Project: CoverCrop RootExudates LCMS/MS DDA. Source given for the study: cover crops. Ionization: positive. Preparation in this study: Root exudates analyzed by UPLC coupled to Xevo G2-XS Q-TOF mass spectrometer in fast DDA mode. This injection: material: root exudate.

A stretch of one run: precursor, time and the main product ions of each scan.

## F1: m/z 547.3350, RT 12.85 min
Peak m/z;I
530.4520;999
265.1420;971
194.1177;913
301.9816;885
543.2770;885
275.2497;714
67.0566;685
318.2158;685
366.1810;685
507.3259;685

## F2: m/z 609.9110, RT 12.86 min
Peak m/z;I
133.0833;999
242.1009;818
577.7234;721
87.0431;624
246.0987;583
89.0642;569
179.1102;541
347.1729;513
379.0471;513
177.1201;500

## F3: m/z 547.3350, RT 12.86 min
Peak m/z;I
529.4844;999
500.4485;839
436.1153;759
427.3381;719
446.3051;519
507.3807;500
537.1302;480
119.0899;440
134.0875;440
189.0456;420

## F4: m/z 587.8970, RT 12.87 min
Peak m/z;I
144.0795;999
298.2841;846
377.2288;832
89.0613;652
527.3807;624
488.2513;597
304.2127;541
513.4234;486
554.3677;458
584.8812;416

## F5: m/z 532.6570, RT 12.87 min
Peak m/z;I
223.1105;999
514.3602;791
335.3102;687
419.2786;687
80.0568;645
492.2458;583
318.1890;562
206.9480;541
276.1562;541
250.2267;520

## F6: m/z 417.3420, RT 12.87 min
Peak m/z;I
376.2692;999
90.0704;926
377.3006;853
189.0524;756
157.1262;609
161.1276;609
273.1295;609
145.0992;585
227.1867;585
195.0954;560

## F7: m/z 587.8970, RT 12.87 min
Peak m/z;I
554.3633;999
166.0931;854
133.0834;730
89.0564;637
322.1311;575
371.2532;528
558.4063;466
73.0661;435
144.0768;435
525.4592;419

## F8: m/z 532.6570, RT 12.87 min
Peak m/z;I
70.0782;999
254.1478;870
402.1221;629
147.1008;592
493.3328;500
119.0507;481
410.9273;462
417.3972;444
130.0411;426
174.0305;388

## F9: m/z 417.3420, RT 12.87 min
Peak m/z;I
258.1537;999
201.1741;470
376.1644;305
387.1902;294
147.1188;258
291.8363;258
151.1511;247
145.0605;235
196.0869;235
229.1904;235

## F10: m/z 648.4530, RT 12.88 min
Peak m/z;I
621.3553;999
620.4199;775
87.0436;698
620.3984;693
175.1395;674
59.0464;547
233.1798;528
251.2004;528
99.0839;434
117.0903;415

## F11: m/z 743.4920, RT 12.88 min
Peak m/z;I
743.4962;999
576.8969;33
404.2438;24
461.1806;20
681.4539;20
598.4119;19
576.3822;18
157.1250;17
529.7267;17
251.1290;16

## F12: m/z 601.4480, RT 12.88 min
Peak m/z;I
577.9400;999
584.4487;908
277.1171;599
366.2417;545
329.1691;509
267.0583;490
178.1230;472
393.3095;454
428.0215;454
273.0996;436

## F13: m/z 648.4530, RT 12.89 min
Peak m/z;I
117.0907;999
108.0860;516
620.4244;461
59.0510;429
576.8781;429
175.1289;370
620.3956;361
115.0769;267
607.3857;248
175.1345;237

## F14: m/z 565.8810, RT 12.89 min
Peak m/z;I
532.3527;999
413.3207;925
442.7916;925
532.8669;859
296.1110;839
133.0860;805
552.3195;788
253.1815;737
333.1625;737
441.8072;719

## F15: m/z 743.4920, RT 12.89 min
Peak m/z;I
380.2148;999
116.0866;366
722.8206;366
712.8673;330
359.1519;294
556.1963;294
699.5371;276
554.3577;262
175.1293;250
177.1237;232

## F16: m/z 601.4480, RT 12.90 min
Peak m/z;I
601.4468;999
583.5274;126
481.3596;118
117.0968;95
187.0886;89
560.4093;83
560.3192;74
542.4371;66
380.2575;60
571.8702;54

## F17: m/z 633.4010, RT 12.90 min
Peak m/z;I
143.1160;999
101.0594;939
456.1703;871

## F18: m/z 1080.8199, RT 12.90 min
Peak m/z;I
1063.7480;999
265.1675;758
1063.8002;620
1064.7744;620
117.0993;586
169.1952;586
1058.8602;586
789.5380;551
700.1223;517
117.0862;500

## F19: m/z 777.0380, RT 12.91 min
Peak m/z;I
117.0594;999
660.4108;659
743.5212;592
692.4684;485
215.1474;456
131.0724;417
175.1399;347
244.1669;340
447.3044;301
321.3122;291

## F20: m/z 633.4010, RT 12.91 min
Peak m/z;I
633.4169;999
633.4705;37

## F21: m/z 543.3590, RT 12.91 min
Peak m/z;I
99.0826;999
507.4943;825
321.1771;767
499.3476;579
71.0840;550
133.0851;536
205.1950;507
440.2902;478
457.3333;406
138.9154;391

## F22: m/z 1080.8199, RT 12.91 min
Peak m/z;I
1080.8311;999
1063.8241;248
1064.7906;227
1063.7670;214
1064.7501;186
89.0576;154
341.3443;146
278.7027;142
273.0827;139
735.3755;132

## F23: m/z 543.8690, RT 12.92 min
Peak m/z;I
480.9115;999
367.0099;951
470.3027;880
89.0608;832
160.0387;785
203.1802;737
502.3441;642
144.0722;595
272.1499;523
190.0975;500

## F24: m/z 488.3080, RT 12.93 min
Peak m/z;I
447.3170;999
447.3040;733
429.2984;539
124.0767;490
133.0891;474
323.2655;474
89.0578;441
131.0716;408
471.4181;392
203.0519;376

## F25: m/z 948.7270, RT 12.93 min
Peak m/z;I
948.7198;999
931.6962;93
932.7079;75
353.2105;34
893.4415;30
385.3739;30
221.1439;28
309.1964;24
385.3571;24
535.4828;22

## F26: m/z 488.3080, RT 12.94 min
Peak m/z;I
147.1225;999
319.1110;699
442.4223;579
472.3949;579
400.8473;500
471.4158;500
109.0962;480
133.0969;480
479.5325;480
133.0870;440

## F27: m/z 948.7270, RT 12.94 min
Peak m/z;I
948.7203;999
931.6952;90
133.0896;70
341.3467;37
932.6956;31
177.1139;28
309.1875;23
117.0876;17
932.7283;14
265.1762;13

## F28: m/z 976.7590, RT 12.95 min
Peak m/z;I
976.7505;999
909.6661;122
931.7060;53
489.4320;48
195.2263;27
257.2564;24
307.2185;21
776.4964;19
748.5048;17
787.0156;17

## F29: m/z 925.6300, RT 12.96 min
Peak m/z;I
925.6230;999
875.5836;33
847.0323;15
811.3332;14
670.4520;11
876.4255;11
884.9911;11
101.0958;8
488.8409;7
666.4822;7

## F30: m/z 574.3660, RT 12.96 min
Peak m/z;I
530.0161;999
175.1362;981
223.2162;617
556.5312;599
502.4060;545
311.3001;509
352.1432;509
487.4435;509
529.3084;509
492.3069;490

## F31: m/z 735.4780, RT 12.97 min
Peak m/z;I
735.4868;999
699.9842;34
573.5222;25
695.4230;24
573.5414;23
683.0084;21
690.4739;17
546.0088;16
573.4096;15
233.1817;14

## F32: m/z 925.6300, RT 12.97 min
Peak m/z;I
925.6196;999
627.9018;16
533.6855;12
233.1134;12
472.3835;11
758.3785;8
890.8885;8
785.3982;7
897.0114;7
909.2223;7

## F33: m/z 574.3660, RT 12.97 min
Peak m/z;I
396.2210;999
384.2282;947
557.4659;843
107.9753;571
512.4606;480
344.2101;441
117.1032;376
171.0968;363
295.1622;350
396.1813;311

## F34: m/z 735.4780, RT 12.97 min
Peak m/z;I
735.4883;999
575.7964;27
505.3421;25
699.4762;23
433.7156;23
289.8896;22
226.9582;21
247.8298;20
327.1482;17
550.3648;17

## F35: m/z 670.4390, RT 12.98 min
Peak m/z;I
670.4531;999
669.9503;8

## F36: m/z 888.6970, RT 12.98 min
Peak m/z;I
888.7051;999
843.6331;72
821.6047;51
89.0631;31
800.6227;30
843.6124;29
821.5645;21
418.7054;21
842.4774;20
369.1305;16

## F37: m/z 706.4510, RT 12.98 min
Peak m/z;I
671.4681;999
601.4699;793
556.4081;734
301.0841;661
419.4784;647
685.4757;602
146.1321;543
357.1526;514
473.0077;500
89.0630;456

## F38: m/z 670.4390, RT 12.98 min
Peak m/z;I
670.4531;999
669.9447;10
670.5114;5

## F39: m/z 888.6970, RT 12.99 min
Peak m/z;I
888.7001;999
821.5950;123
844.6500;84
177.1167;36
881.7667;33
847.0683;31
721.3870;29
843.6620;28
755.5975;25
865.6044;25

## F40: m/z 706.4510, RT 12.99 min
Peak m/z;I
175.1390;999
625.4973;862
357.2228;651
630.0109;515
643.4685;454
349.2665;424
465.3440;424
235.1583;409
689.4617;394
442.2128;378

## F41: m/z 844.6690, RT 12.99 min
Peak m/z;I
844.6725;999
799.6348;52
777.5914;52
487.2988;37
799.6094;33
133.0818;28
177.1073;28
800.5964;27
118.1061;27
134.0937;26

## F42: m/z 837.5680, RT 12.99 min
Peak m/z;I
837.5710;999
399.7254;15
264.1161;8
357.0733;7
297.2403;6
826.9694;6
359.0722;6
654.4153;6
401.0914;6
357.0520;5

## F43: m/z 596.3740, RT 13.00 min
Peak m/z;I
467.2601;999
237.0871;987
97.1014;799
505.4697;658
299.3127;552
469.3229;423
416.2982;388
137.1349;341
280.2695;329
460.5188;329

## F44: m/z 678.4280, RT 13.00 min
Peak m/z;I
175.1347;999
589.7095;602
644.0112;500
616.5107;440
384.3142;426
437.2790;426
571.9562;426
597.3782;426
599.5104;426
519.4133;411

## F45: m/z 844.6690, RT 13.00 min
Peak m/z;I
844.6727;999
799.6188;64
133.0838;52
221.1553;34
777.5888;34
777.5636;33
528.0070;32
542.3580;30
623.3682;27
574.1219;25

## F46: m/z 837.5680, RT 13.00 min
Peak m/z;I
837.5721;999
810.0450;15
729.5273;14
653.3783;13
504.6876;13
816.7860;13
543.5965;11
628.2886;10
415.3576;10
559.3828;10

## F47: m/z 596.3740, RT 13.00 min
Peak m/z;I
596.3807;999
151.0494;69
327.2452;44
495.8802;41
578.4869;40
133.0929;35
415.0526;34
566.4783;32
457.3506;28
99.0779;27

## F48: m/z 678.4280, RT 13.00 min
Peak m/z;I
400.2839;999
571.4655;841
439.2005;806
543.4407;631
429.7247;578
670.4097;578
275.1139;561
384.3293;561
662.4395;508
409.2581;491

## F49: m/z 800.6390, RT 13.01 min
Peak m/z;I
800.6453;999
755.5757;123
133.0874;91
81.0750;33
517.3242;33
309.1920;31
165.1042;28
340.1109;28
221.1335;26
678.9767;21

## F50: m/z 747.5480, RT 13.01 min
Peak m/z;I
237.1588;999
721.9985;740
275.1965;666
614.3694;666
450.5450;610
701.4145;610
74.0952;592
95.0827;592
605.4482;555
495.4442;500

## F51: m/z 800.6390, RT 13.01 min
Peak m/z;I
755.6052;999
177.1098;787
133.0848;438
265.1615;435
504.3080;435
733.5398;414
89.0576;407
155.1746;248
71.0905;214
266.1722;200

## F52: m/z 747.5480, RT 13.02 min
Peak m/z;I
244.1700;999
348.2302;907
499.1201;887
689.5157;887
389.1944;832
492.2525;832
606.5629;740
378.7597;610
739.9880;610
693.4439;536

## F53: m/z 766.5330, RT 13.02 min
Peak m/z;I
766.5408;999
625.5247;35
140.0742;29
590.5092;28
123.0824;25
730.9775;24
380.3159;23
489.1689;22
131.0360;18
723.3481;18

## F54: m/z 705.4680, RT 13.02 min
Peak m/z;I
670.4772;999
213.2318;811
108.0869;754
304.1757;735
532.3207;622
677.4448;622
91.0612;565
530.3069;528
660.4342;490
396.2645;471

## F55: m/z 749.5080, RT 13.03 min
Peak m/z;I
749.5174;999
563.9084;23
581.3905;16
213.1111;15
721.4930;12
510.4587;12
703.0182;11
375.0523;10
531.2859;10
210.1510;9

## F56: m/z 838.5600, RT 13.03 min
Peak m/z;I
838.5603;999
746.4830;29
100.1148;28
796.6906;21
695.3392;18
536.6715;14
541.6050;14
721.4958;14
725.3772;14
207.1361;11

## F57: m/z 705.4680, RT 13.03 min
Peak m/z;I
505.9514;999
564.5255;789
574.3999;789
379.1563;753
427.2867;649
693.7364;613
466.5498;526
178.1132;508
173.1219;491
293.1678;473

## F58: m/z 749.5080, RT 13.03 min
Peak m/z;I
749.5188;999
193.0928;18
607.4086;17
210.1525;12
151.1119;12
175.1365;11
665.3170;10
455.2969;10
211.1379;9
722.0066;9

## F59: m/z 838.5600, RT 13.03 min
Peak m/z;I
838.5610;999
824.5600;32
552.7913;24
233.1789;19
640.6165;17
115.0768;11
313.2264;9
433.0911;9
824.5150;9
781.5021;9

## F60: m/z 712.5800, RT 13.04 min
Peak m/z;I
667.5294;999
668.5533;984
385.3699;922
133.0871;653
500.3311;573
177.1098;547
161.1210;527
425.6748;511
667.5661;418
415.2652;382
